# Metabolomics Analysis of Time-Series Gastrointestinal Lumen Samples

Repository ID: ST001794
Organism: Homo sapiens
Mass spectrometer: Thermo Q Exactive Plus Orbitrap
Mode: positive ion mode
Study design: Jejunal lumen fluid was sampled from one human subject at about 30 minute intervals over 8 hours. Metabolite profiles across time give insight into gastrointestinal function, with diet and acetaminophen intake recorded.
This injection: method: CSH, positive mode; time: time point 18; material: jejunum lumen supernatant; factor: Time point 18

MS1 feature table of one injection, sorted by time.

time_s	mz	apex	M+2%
235	831.5777	1.7e5	-
235	180.1025	1.3e5	-
235	456.8583	1.2e5	-
235	506.4224	3.8e5	-
235	239.2256	1.3e5	-
235	159.0272	1.1e5	-
235	551.4053	1.0e5	-
235	524.8455	9.5e4	-
235	460.3649	2.7e5	-
235	457.2733	1.8e5	-
235	198.1967	1.5e5	-
235	211.1943	1.0e5	-
236	420.8865	3.0e5	-
236	420.3204	2.8e5	-
236	488.3962	1.6e5	-
238	214.0332	6.5e5	-
239	498.9033	1.1e5	-
240	424.8982	2.0e5	-
240	466.8868	1.7e5	-
241	159.0271	1.1e5	-
241	158.0197	1.1e5	-
241	264.9295	9.1e4	-
241	180.1602	1.2e5	-
242	962.6752	2.2e5	-
242	214.1128	1.3e5	-
242	196.1203	1.1e5	-
242	214.1165	1.3e5	-
242	410.8575	1.1e5	-
243	736.5533	2.0e5	-
243	196.1620	1.4e5	-
243	159.0271	1.0e5	-
243	160.0150	1.0e5	-
244	144.1752	1.3e5	-
244	729.5798	1.3e5	-
244	298.2752	1.2e5	-
244	196.2222	1.0e5	-
244	484.4744	9.2e4	-
245	367.3778	1.1e5	-
245	214.1451	5.0e5	-
245	599.4303	1.0e5	-
